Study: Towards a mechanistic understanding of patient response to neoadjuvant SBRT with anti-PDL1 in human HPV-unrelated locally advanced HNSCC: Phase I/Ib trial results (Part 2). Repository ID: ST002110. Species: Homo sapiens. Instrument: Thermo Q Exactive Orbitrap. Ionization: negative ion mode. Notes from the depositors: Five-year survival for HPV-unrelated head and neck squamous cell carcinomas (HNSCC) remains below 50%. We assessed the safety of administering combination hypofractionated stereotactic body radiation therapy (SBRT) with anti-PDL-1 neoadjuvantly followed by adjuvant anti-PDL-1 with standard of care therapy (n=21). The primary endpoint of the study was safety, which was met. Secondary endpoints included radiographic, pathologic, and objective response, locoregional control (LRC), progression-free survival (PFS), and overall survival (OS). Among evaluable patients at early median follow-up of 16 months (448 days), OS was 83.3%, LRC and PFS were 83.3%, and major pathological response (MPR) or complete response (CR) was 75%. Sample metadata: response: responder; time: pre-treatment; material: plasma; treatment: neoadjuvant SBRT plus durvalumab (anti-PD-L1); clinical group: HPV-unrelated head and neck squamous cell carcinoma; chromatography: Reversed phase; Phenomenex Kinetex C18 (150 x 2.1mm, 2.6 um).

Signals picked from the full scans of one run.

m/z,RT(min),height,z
143.070,1.74,2.3e5,-
213.113,1.74,2.2e5,-
275.150,1.74,2.2e5,-
110.035,1.74,2.2e5,-
189.112,1.74,2.1e5,-
69.008,1.74,2.1e5,-
259.155,1.74,2.0e5,-
225.113,1.74,1.8e5,-
375.097,1.74,1.6e5,-
253.107,1.74,1.6e5,-
123.055,1.74,1.6e5,-
258.171,1.74,1.6e5,-
101.059,1.74,1.5e5,-
547.207,1.74,1.5e5,-
145.086,1.74,1.5e5,-
199.097,1.74,1.3e5,-
287.612,1.74,1.3e5,-
204.066,1.74,1.3e5,-
113.023,1.74,1.2e5,-
129.091,1.74,1.2e5,-
118.040,1.74,1.2e5,-
303.145,1.74,1.2e5,-
291.079,1.74,1.2e5,-
197.081,1.74,1.2e5,-
100.039,1.74,1.1e5,-
193.910,1.74,1.1e5,-
185.081,1.74,1.1e5,-
302.660,1.74,1.0e5,-
245.139,1.74,1.0e5,-
107.035,1.74,1.0e5,-
287.150,1.74,9.7e4,-
211.097,1.74,9.5e4,-
114.933,1.74,9.4e4,-
227.091,1.74,9.4e4,-
361.223,1.74,9.3e4,-
114.018,1.74,8.9e4,-
367.098,1.74,8.8e4,-
140.045,1.74,8.7e4,-
223.053,1.74,8.6e4,-
270.135,1.74,8.3e4,-
183.102,1.74,8.2e4,-
105.044,1.74,8.2e4,-
233.066,1.74,7.9e4,-
241.107,1.74,7.8e4,-
223.097,1.74,7.7e4,-
130.065,1.74,7.6e4,-
138.066,1.74,7.5e4,-
389.181,1.74,7.4e4,-
283.119,1.74,7.3e4,-
155.070,1.74,6.9e4,-
104.024,1.74,6.4e4,-
149.046,1.74,6.2e4,-
162.066,1.74,5.9e4,-
142.065,1.74,5.5e4,-
285.134,1.74,5.4e4,-
195.066,1.74,5.2e4,-
133.039,1.74,5.1e4,-
197.118,1.74,5.1e4,-
129.029,1.74,5.0e4,-
329.161,1.74,4.9e4,-
192.926,1.74,4.9e4,-
271.119,1.74,4.7e4,-
269.140,1.74,4.6e4,-
371.042,1.74,4.5e4,-
270.812,1.74,4.4e4,-
151.050,1.74,4.3e4,-
160.051,1.74,4.3e4,-
343.139,1.74,4.2e4,-
239.092,1.74,4.1e4,-
160.938,1.74,4.1e4,-
126.030,1.74,3.8e4,-
343.994,1.74,3.8e4,-
178.061,1.74,3.6e4,-
177.077,1.74,3.5e4,-
294.812,1.74,3.4e4,-
79.029,1.74,3.3e4,-
166.061,1.74,3.3e4,-
207.941,1.74,3.1e4,-
150.030,1.74,3.0e4,-
135.019,1.74,3.0e4,-
158.955,1.74,2.7e4,-
113.059,1.74,2.7e4,-
112.014,1.74,2.6e4,-
108.055,1.74,2.6e4,-
198.077,1.74,2.4e4,-
539.250,1.74,1.5e5,-
528.264,1.74,1.2e5,-
327.652,1.74,9.2e4,-
153.091,1.74,8.1e4,-
96.055,1.74,3.8e4,-
297.134,1.74,3.3e4,-
207.926,1.74,3.3e4,-
122.023,1.74,3.2e4,-
135.044,1.74,2.9e4,-
146.035,1.74,2.9e4,-
79.955,1.75,8.8e4,-
185.576,1.75,2.6e4,-
192.082,1.75,1.8e5,-
149.060,1.75,1.7e5,-
168.102,1.75,9.3e4,-
445.190,1.75,6.3e4,-
118.926,1.75,6.0e4,-
569.885,1.75,5.7e4,-
248.972,1.75,4.4e4,-
155.107,1.75,3.2e4,-
138.019,1.75,2.1e4,-
146.960,1.76,2.0e5,-
271.155,1.76,7.6e4,-
613.359,1.77,9.9e4,-
331.176,1.77,9.2e4,-
175.959,1.77,5.8e4,-
148.039,1.77,4.8e4,-
328.162,1.77,2.2e5,2
172.993,1.77,1.3e5,-
204.081,1.77,1.2e5,-
315.076,1.77,1.0e5,-
199.090,1.77,1.0e5,-
71.047,1.77,8.8e4,-
175.079,1.77,7.1e4,-
351.053,1.77,6.3e4,-
429.069,1.77,5.0e4,-
325.166,1.77,4.9e4,-
142.050,1.77,3.9e4,-
283.155,1.77,3.7e4,-
284.187,1.77,3.6e4,-
227.201,1.77,3.6e4,-
192.583,1.77,3.4e4,-
411.186,1.77,2.9e4,-
160.953,1.77,2.8e4,-
333.049,1.77,2.6e4,-
331.049,1.78,1.9e5,-
145.050,1.78,1.5e5,-
275.131,1.78,1.2e5,-
231.416,1.78,1.2e5,-
230.833,1.78,1.0e5,-
627.375,1.78,9.6e4,-
549.186,1.78,8.8e4,-
389.113,1.78,8.2e4,-
345.104,1.78,8.1e4,-
334.047,1.78,7.5e4,-
537.178,1.78,7.3e4,-
277.129,1.78,6.5e4,-
561.223,1.78,6.5e4,-
531.175,1.78,6.0e4,-
345.228,1.78,4.9e4,-
409.190,1.78,4.7e4,-
192.964,1.78,3.2e4,-
464.301,1.78,3.2e4,-
443.085,1.78,2.7e4,-
139.075,1.78,2.5e4,-
151.075,1.78,1.9e4,-
443.156,1.78,1.2e5,-
379.140,1.78,5.1e4,-
196.842,1.78,4.3e4,-
379.055,1.78,3.2e4,-
199.170,1.78,2.9e4,-
256.236,1.78,2.9e4,-
539.177,1.78,2.5e4,-
100.932,1.79,1.3e5,-
543.209,1.79,1.1e5,-
144.922,1.79,8.6e4,-
329.170,1.79,6.3e4,-
179.070,1.79,6.0e4,-
301.041,1.79,5.1e4,-
377.022,1.79,4.0e4,-
159.938,1.79,3.3e4,-
221.957,1.79,2.8e4,-
248.080,1.79,1.8e5,2
453.249,1.79,1.1e5,-
300.044,1.79,6.7e4,-
475.231,1.79,5.6e4,-
141.091,1.79,5.4e4,-
353.032,1.79,4.3e4,-
177.967,1.79,3.7e4,-
235.973,1.79,3.4e4,-
113.023,1.79,3.3e4,-
443.243,1.81,1.7e5,-
351.076,1.81,1.7e5,-
117.070,1.81,1.4e5,-
279.077,1.81,4.8e4,-
317.106,1.81,4.5e4,-
91.039,1.81,4.5e4,-
107.049,1.81,4.3e4,-
159.117,1.81,2.3e5,-
267.124,1.81,2.3e5,-
119.085,1.81,1.3e5,-
160.934,1.81,1.2e5,-
383.226,1.81,9.8e4,-
427.216,1.81,9.6e4,-
185.081,1.81,8.6e4,-
115.919,1.81,7.1e4,-
119.049,1.81,6.7e4,-
363.061,1.81,5.9e4,-
365.092,1.81,4.7e4,-
365.940,1.81,4.6e4,-
287.150,1.81,3.7e4,-
297.134,1.81,3.6e4,-
302.073,1.81,3.4e4,-
303.121,1.81,3.2e4,-
335.099,1.81,3.1e4,-
